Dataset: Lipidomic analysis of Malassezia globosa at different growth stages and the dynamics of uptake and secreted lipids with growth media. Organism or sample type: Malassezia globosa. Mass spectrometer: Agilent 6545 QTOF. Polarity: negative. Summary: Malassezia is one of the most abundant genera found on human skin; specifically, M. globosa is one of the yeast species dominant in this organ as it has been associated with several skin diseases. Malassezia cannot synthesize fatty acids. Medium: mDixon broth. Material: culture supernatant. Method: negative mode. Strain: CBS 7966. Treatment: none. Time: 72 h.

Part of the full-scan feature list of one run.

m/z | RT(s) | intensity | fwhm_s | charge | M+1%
182.988 | 1692 | 1.8e3 | 6 | - | -
134.877 | 1692 | 9.3e2 | 3 | - | -
114.936 | 1692 | 1.1e3 | 12 | - | -
107.013 | 1695 | 1.1e3 | 3 | - | -
198.021 | 1696 | 1.3e3 | 3 | - | -
189.837 | 1696 | 1.0e3 | 2 | - | -
224.019 | 1696 | 1.1e3 | 16 | - | -
225.015 | 1697 | 1.0e3 | 4 | - | -
132.879 | 1698 | 1.1e3 | 11 | - | -
155.011 | 1698 | 2.4e3 | 2 | - | -
134.877 | 1698 | 1.1e3 | 8 | - | -
160.007 | 1699 | 1.2e3 | 2 | - | -
104.001 | 1699 | 1.0e3 | 2 | - | -
152.019 | 1700 | 1.8e3 | 3 | - | -
109.041 | 1701 | 2.3e3 | 2 | - | -
111.004 | 1701 | 1.8e3 | 5 | - | -
181.010 | 1702 | 1.5e3 | 4 | - | -
157.008 | 1702 | 1.1e3 | 4 | - | -
138.860 | 1703 | 1.4e3 | 2 | - | -
182.988 | 1704 | 2.4e3 | 7 | - | -
284.268 | 1704 | 1.2e3 | 5 | - | -
199.018 | 1704 | 1.2e3 | 2 | - | -
107.025 | 1705 | 1.6e3 | 12 | - | -
221.025 | 1705 | 1.6e3 | 7 | - | -
232.763 | 1706 | 1.1e3 | 13 | - | -
151.000 | 1707 | 9.9e2 | 4 | - | -
132.879 | 1707 | 1.1e3 | 22 | - | -
151.022 | 1707 | 1.1e3 | 3 | - | -
134.877 | 1707 | 9.9e2 | 2 | - | -
223.021 | 1708 | 2.0e3 | 3 | - | -
110.008 | 1708 | 1.3e3 | 3 | - | -
130.017 | 1709 | 1.7e3 | 9 | - | -
180.924 | 1709 | 1.2e3 | 2 | - | -
222.023 | 1711 | 1.5e3 | 30 | - | -
157.872 | 1711 | 1.1e3 | 4 | - | -
134.877 | 1711 | 9.3e2 | 3 | - | -
198.023 | 1712 | 1.2e3 | 3 | - | -
121.041 | 1715 | 1.0e3 | 3 | - | -
154.015 | 1716 | 2.1e3 | 3 | - | -
180.013 | 1716 | 1.3e3 | 3 | - | -
175.024 | 1716 | 1.2e3 | 1 | - | -
180.924 | 1718 | 1.0e3 | 5 | - | -
111.005 | 1718 | 1.6e3 | 3 | - | -
223.021 | 1718 | 1.4e3 | 32 | - | -
107.013 | 1721 | 1.3e3 | 6 | - | -
156.011 | 1722 | 1.3e3 | 4 | - | -
204.017 | 1723 | 1.0e3 | 6 | - | -
114.936 | 1724 | 1.3e3 | 4 | - | -
220.028 | 1725 | 1.5e3 | 2 | - | -
171.831 | 1725 | 1.9e3 | 25 | - | -
119.025 | 1727 | 1.0e3 | 6 | - | -
146.908 | 1727 | 9.9e2 | 4 | - | -
132.880 | 1728 | 9.9e2 | 18 | - | -
155.874 | 1729 | 1.6e3 | 2 | - | -
146.963 | 1729 | 1.2e3 | 2 | - | -
180.923 | 1730 | 9.7e2 | 3 | - | -
255.234 | 1734 | 1.1e3 | 4 | - | -
202.019 | 1734 | 9.5e2 | 6 | - | -
166.908 | 1734 | 9.4e2 | 22 | - | -
224.020 | 1735 | 1.0e3 | 3 | - | -
957.969 | 1735 | 9.7e2 | 5 | - | -
109.009 | 1736 | 1.8e3 | 5 | - | -
151.021 | 1736 | 1.6e3 | 2 | - | -
174.828 | 1737 | 1.2e3 | 5 | - | -
157.871 | 1740 | 1.4e3 | 4 | - | -
172.831 | 1741 | 2.4e3 | 9 | - | -
111.005 | 1741 | 1.1e3 | 3 | - | -
207.010 | 1742 | 9.6e2 | 11 | - | -
181.010 | 1742 | 1.4e3 | 4 | - | -
146.962 | 1742 | 1.2e3 | 5 | - | -
109.041 | 1743 | 1.4e3 | 7 | - | -
219.030 | 1745 | 1.1e3 | 5 | - | -
232.764 | 1746 | 1.2e3 | 3 | - | -
223.019 | 1746 | 1.4e3 | 3 | - | -
104.001 | 1749 | 1.0e3 | 2 | - | -
109.009 | 1749 | 1.8e3 | 3 | - | -
134.877 | 1751 | 1.1e3 | 6 | - | -
108.012 | 1751 | 1.2e3 | 2 | - | -
224.019 | 1753 | 1.2e3 | 3 | - | -
223.020 | 1754 | 1.3e3 | 8 | - | -
149.004 | 1756 | 1.2e3 | 4 | - | -
220.027 | 1756 | 1.4e3 | 5 | - | -
174.956 | 1757 | 1.3e3 | 4 | - | -
134.877 | 1758 | 1.0e3 | 16 | - | -
121.041 | 1759 | 1.0e3 | 5 | - | -
138.860 | 1760 | 1.3e3 | 6 | - | -
127.897 | 1761 | 1.2e3 | 4 | - | -
223.020 | 1762 | 1.4e3 | 7 | - | -
176.020 | 1762 | 1.7e3 | 4 | - | -
119.025 | 1763 | 1.4e3 | 3 | - | -
154.014 | 1767 | 1.4e3 | 1 | - | -
109.009 | 1768 | 1.5e3 | 2 | - | -
163.908 | 1769 | 9.6e2 | 5 | - | -
174.956 | 1769 | 1.3e3 | 7 | - | -
114.936 | 1770 | 1.4e3 | 2 | - | -
311.170 | 1770 | 1.3e3 | 8 | - | -
106.042 | 1770 | 1.1e3 | 2 | - | -
151.021 | 1772 | 1.1e3 | 3 | - | -
130.017 | 1773 | 2.1e3 | 8 | - | -
1057.863 | 1774 | 1.1e3 | 8 | - | -
